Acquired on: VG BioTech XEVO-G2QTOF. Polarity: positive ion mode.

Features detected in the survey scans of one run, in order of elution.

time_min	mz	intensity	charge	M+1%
2.34	183.065	4.4e2	-	-
2.34	357.129	2.9e2	-	-
2.34	166.053	2.4e2	-	-
2.34	133.027	2.4e2	-	-
2.34	129.091	2.1e2	-	-
2.34	372.182	1.4e2	-	-
2.36	658.160	4.0e2	-	-
2.36	393.100	3.1e2	-	-
2.36	221.089	3.0e2	-	-
2.36	394.176	2.6e2	-	-
2.36	367.150	2.1e2	-	-
2.36	195.066	1.9e2	-	-
2.36	347.113	1.6e2	-	-
2.37	227.102	5.7e2	-	-
2.37	659.153	2.2e2	-	-
2.37	151.078	1.6e2	-	-
2.37	206.120	1.4e2	-	-
2.37	202.948	1.4e2	-	-
2.38	345.098	2.5e2	-	-
2.38	99.081	1.4e2	-	-
2.39	196.099	2.5e2	-	-
2.39	127.072	2.1e2	-	-
2.39	148.059	1.7e2	-	-
2.40	385.112	6.1e2	-	-
2.40	145.085	1.7e2	-	-
2.40	125.063	1.7e2	-	-
2.40	125.059	1.6e2	-	-
2.41	306.154	6.3e2	-	-
2.41	113.060	4.7e2	-	-
2.41	344.106	2.6e2	-	-
2.41	202.107	2.3e2	-	-
2.41	131.069	2.1e2	-	-
2.41	143.071	2.0e2	-	-
2.41	369.994	1.3e2	-	-
2.42	456.147	1.8e2	-	-
2.42	171.064	1.6e2	-	-
2.42	130.971	1.6e2	-	-
2.42	369.122	1.2e2	-	-
2.43	164.067	6.4e2	-	-
2.43	177.054	5.1e2	-	-
2.43	130.966	4.8e2	-	-
2.43	335.105	2.6e2	-	-
2.43	338.136	2.2e2	-	-
2.43	674.147	2.2e2	-	-
2.44	319.137	3.2e2	-	-
2.44	195.063	2.2e2	-	-
2.44	202.954	1.2e2	-	-
2.47	193.072	3.0e2	-	-
2.47	130.963	2.4e2	-	-
2.47	89.505	1.8e2	-	-
2.47	708.183	1.3e2	-	-
2.49	341.064	6.9e2	-	-
2.49	658.138	5.5e2	-	-
2.49	482.198	3.7e2	-	-
2.49	273.062	3.2e2	-	-
2.49	353.091	2.7e2	-	-
2.49	157.049	2.5e2	-	-
2.49	219.047	2.2e2	-	-
2.49	317.105	1.9e2	-	-
2.49	358.126	1.5e2	-	-
2.50	500.123	3.0e2	-	-
2.50	693.179	2.1e2	-	-
2.50	726.224	1.6e2	-	-
2.50	181.050	1.5e2	-	-
2.51	689.159	2.9e2	-	-
2.51	677.248	2.0e2	-	-
2.51	382.062	1.8e2	-	-
2.51	519.153	1.6e2	-	-
2.51	151.075	1.3e2	-	-
2.51	724.211	1.2e2	-	-
2.51	186.075	1.1e2	-	-
2.52	110.019	3.4e2	-	-
2.52	659.147	2.2e2	-	-
2.52	182.986	1.9e2	-	-
2.52	295.103	1.9e2	-	-
2.52	153.092	1.4e2	-	-
2.53	707.167	4.2e2	-	-
2.53	705.156	3.2e2	-	-
2.53	182.983	2.1e2	-	-
2.53	195.114	1.6e2	-	-
2.53	339.192	1.5e2	-	-
2.54	121.064	2.6e2	-	-
2.54	181.097	2.2e2	-	-
2.56	281.094	4.1e2	-	-
2.56	154.087	3.0e2	-	-
2.56	690.175	2.3e2	-	-
2.56	171.106	1.6e2	-	-
2.56	914.257	1.4e2	-	-
2.57	135.101	5.1e2	-	-
2.57	456.143	3.6e2	-	-
2.57	187.096	3.1e2	-	-
2.57	199.059	2.5e2	-	-
2.57	117.091	1.4e2	-	-
2.57	461.232	1.3e2	-	-
2.60	375.109	4.7e2	-	-
2.60	139.039	2.6e2	-	-
2.60	303.134	1.7e2	-	-
2.60	693.213	1.2e2	-	-
2.62	113.059	3.8e2	-	-
2.62	181.091	2.2e2	-	-
2.62	186.956	1.6e2	-	-
2.62	169.977	1.2e2	-	-
2.62	363.114	1.2e2	-	-
2.62	169.122	6.3e2	-	-
2.62	789.204	4.6e2	-	-
2.62	115.074	3.1e2	-	-
2.62	443.231	2.7e2	-	-
2.62	169.086	2.4e2	-	-
2.62	143.107	2.4e2	-	-
2.62	165.091	2.2e2	-	-
2.62	447.108	2.0e2	-	-
2.62	101.095	1.9e2	-	-
2.62	711.197	1.8e2	-	-
2.63	289.107	3.3e2	-	-
2.63	539.192	2.5e2	-	-
2.63	181.084	2.1e2	-	-
2.63	172.090	1.8e2	-	-
2.64	137.059	4.4e2	-	-
2.64	658.168	2.9e2	-	-
2.64	273.058	2.7e2	-	-
2.64	516.125	2.6e2	-	-
2.64	477.181	2.4e2	-	-
2.64	443.214	1.4e2	-	-
2.64	125.094	1.2e2	-	-
2.65	193.071	4.9e2	-	-
2.65	154.084	4.0e2	-	-
2.65	711.215	2.8e2	-	-
2.65	708.173	2.8e2	-	-
2.66	242.139	6.3e2	-	-
2.66	762.122	3.3e2	-	-
2.66	305.161	2.3e2	-	-
2.66	747.158	2.2e2	-	-
2.66	762.098	2.1e2	-	-
2.66	129.054	1.5e2	-	-
2.68	353.094	5.9e2	-	-
2.68	193.132	4.5e2	-	-
2.68	125.059	4.4e2	-	-
2.68	239.087	4.4e2	-	-
2.68	133.029	4.4e2	-	-
2.68	305.152	2.9e2	-	-
2.68	763.118	2.7e2	-	-
2.68	135.044	2.5e2	-	-
2.68	551.119	2.2e2	-	-
2.70	353.080	6.7e2	-	-
2.70	499.121	6.4e2	-	-
2.70	1116.215	6.1e2	-	-
2.70	383.074	5.1e2	-	-
2.70	354.094	3.6e2	-	-
2.70	288.018	3.3e2	-	-
2.70	248.126	3.2e2	-	-
2.70	125.098	1.9e2	-	-
2.73	1013.944	6.9e2	2	100
2.73	346.134	6.2e2	-	-
2.73	113.059	6.1e2	-	-
2.73	382.203	5.5e2	-	-
2.73	707.182	5.2e2	-	-
2.73	499.138	1.7e2	-	-
2.73	147.044	1.3e2	-	-
2.75	167.070	3.0e2	-	-
2.75	197.079	2.4e2	-	-
2.75	155.104	1.9e2	-	-
2.75	158.117	1.8e2	-	-
2.75	339.106	1.7e2	-	-
2.75	167.106	1.5e2	-	-
2.75	223.134	1.4e2	-	-
2.75	127.040	1.4e2	-	-
2.77	166.085	4.3e2	-	-
2.77	320.171	3.3e2	-	-
2.77	273.068	1.9e2	-	-
2.77	747.134	1.8e2	-	-
2.77	85.029	1.7e2	-	-
2.77	189.126	1.6e2	-	-
2.77	786.159	1.4e2	-	-
2.77	747.172	1.3e2	-	-
2.78	932.223	6.4e2	-	-
2.78	324.107	6.2e2	-	-
2.78	273.058	4.8e2	-	-
2.78	518.137	4.5e2	-	-
2.78	215.129	3.5e2	-	-
2.78	145.086	2.8e2	-	-
2.78	145.047	1.8e2	-	-
2.78	565.162	1.7e2	-	-
2.78	690.170	1.5e2	-	-
2.78	186.957	1.5e2	-	-
2.79	196.060	5.0e2	-	-
2.79	331.171	3.1e2	-	-
2.79	95.083	3.1e2	-	-
2.79	705.155	2.7e2	-	-
2.79	531.151	2.7e2	-	-
2.79	747.152	2.4e2	-	-
2.79	689.187	1.9e2	-	-
2.79	930.216	1.5e2	-	-
2.79	393.136	1.5e2	-	-
2.79	513.106	1.4e2	-	-
2.80	121.063	4.1e2	-	-
2.80	443.219	3.3e2	-	-
2.80	705.191	3.2e2	-	-
2.80	514.183	2.9e2	-	-
2.80	516.116	1.5e2	-	-
2.81	710.192	6.5e2	-	-
